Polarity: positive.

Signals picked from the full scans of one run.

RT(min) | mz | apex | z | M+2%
10.68 | 704.325 | 3.8e1 | 2 | -
10.68 | 673.312 | 3.5e1 | - | -
10.68 | 677.367 | 3.5e1 | - | -
10.68 | 293.215 | 2.0e1 | - | -
10.69 | 367.147 | 6.4e1 | - | -
10.69 | 515.324 | 4.9e1 | - | -
10.69 | 595.281 | 3.9e1 | - | -
10.69 | 733.298 | 3.8e1 | - | -
10.69 | 336.266 | 3.5e1 | - | -
10.69 | 355.281 | 2.3e1 | - | -
10.70 | 515.317 | 4.3e1 | - | -
10.70 | 452.243 | 4.1e1 | - | -
10.70 | 478.286 | 3.4e1 | - | -
10.71 | 617.270 | 3.1e1 | - | -
10.74 | 186.961 | 2.4e1 | - | -
10.74 | 139.987 | 2.4e1 | - | -
10.77 | 458.266 | 2.4e1 | - | -
10.77 | 111.982 | 2.2e1 | - | -
10.80 | 186.966 | 2.6e1 | - | -
10.81 | 128.954 | 3.3e1 | - | -
10.82 | 115.964 | 2.0e1 | - | -
10.83 | 521.272 | 3.0e1 | - | -
10.84 | 110.018 | 2.9e1 | - | -
10.85 | 113.964 | 4.8e1 | - | -
10.86 | 1046.550 | 2.9e1 | 1 | -
10.88 | 141.961 | 3.8e1 | - | -
10.88 | 139.988 | 3.4e1 | - | -
10.89 | 186.962 | 2.8e1 | - | -
10.90 | 115.967 | 2.4e1 | - | -
10.91 | 577.285 | 4.8e1 | - | -
10.93 | 521.274 | 2.8e1 | - | -
10.94 | 184.986 | 2.5e1 | - | -
10.96 | 1017.542 | 3.1e1 | - | -
10.96 | 333.138 | 2.6e1 | - | -
10.97 | 331.133 | 2.1e1 | - | -
11.00 | 1016.534 | 5.7e1 | - | -
11.01 | 701.383 | 2.6e1 | - | -
11.02 | 128.951 | 2.7e1 | - | -
11.04 | 130.969 | 2.6e1 | - | -
11.04 | 186.964 | 3.0e1 | - | -
11.05 | 1016.547 | 3.5e1 | - | -
11.05 | 279.225 | 2.4e1 | - | -
11.06 | 488.249 | 3.1e1 | - | -
11.06 | 259.206 | 2.3e1 | - | -
11.07 | 701.369 | 2.6e1 | - | -
11.08 | 335.255 | 3.6e1 | - | -
11.08 | 559.178 | 3.4e1 | - | -
11.08 | 317.210 | 2.2e1 | - | -
11.09 | 577.277 | 5.6e1 | - | -
11.09 | 469.134 | 2.2e1 | - | -
11.09 | 128.953 | 2.4e1 | - | -
11.10 | 558.167 | 4.1e1 | - | -
11.12 | 488.246 | 3.4e1 | - | -
11.13 | 561.176 | 2.9e1 | - | -
11.15 | 141.959 | 3.1e1 | - | -
11.17 | 1009.517 | 3.4e1 | - | -
11.18 | 1015.053 | 2.8e1 | - | -
11.18 | 467.118 | 2.2e1 | - | -
11.19 | 471.135 | 2.2e1 | - | -
11.19 | 184.989 | 2.1e1 | - | -
11.20 | 469.128 | 2.3e1 | - | -
11.20 | 561.277 | 4.1e1 | - | -
11.20 | 543.319 | 3.7e1 | - | -
11.20 | 636.209 | 2.2e1 | - | -
11.21 | 528.242 | 4.7e1 | - | -
11.22 | 506.260 | 4.7e1 | - | -
11.22 | 637.195 | 2.7e1 | - | -
11.22 | 1352.399 | 2.3e1 | - | -
11.22 | 288.633 | 2.1e1 | - | -
11.23 | 983.545 | 3.2e1 | - | -
11.25 | 1009.509 | 5.0e1 | - | -
11.26 | 601.264 | 5.8e1 | - | -
11.26 | 1024.579 | 4.2e1 | 1 | -
11.26 | 488.244 | 3.2e1 | - | -
11.26 | 500.268 | 2.6e1 | - | -
11.26 | 1056.635 | 5.4e1 | - | -
11.26 | 1353.398 | 2.4e1 | - | -
11.26 | 240.101 | 2.3e1 | - | -
11.26 | 453.239 | 2.3e1 | - | -
11.27 | 1352.740 | 3.0e1 | 1 | -
11.28 | 412.211 | 3.6e1 | - | -
11.28 | 539.299 | 2.9e1 | - | -
11.29 | 543.303 | 4.0e1 | - | -
11.29 | 596.310 | 3.3e1 | - | -
11.29 | 498.308 | 3.3e1 | - | -
11.29 | 1014.544 | 2.5e1 | - | -
11.29 | 634.201 | 2.2e1 | - | -
11.30 | 602.274 | 3.2e1 | - | -
11.30 | 515.318 | 2.1e1 | - | -
11.31 | 632.199 | 3.9e1 | - | -
11.31 | 115.966 | 2.2e1 | - | -
11.31 | 1353.084 | 2.7e1 | - | -
11.31 | 141.958 | 2.5e1 | - | -
11.31 | 775.434 | 2.0e1 | - | -
11.31 | 184.077 | 2.0e1 | - | -
11.32 | 633.205 | 5.8e1 | - | -
11.33 | 569.230 | 2.5e1 | - | -
11.34 | 184.990 | 2.3e1 | - | -
11.35 | 561.268 | 6.8e1 | - | -
11.36 | 562.280 | 2.3e1 | - | -
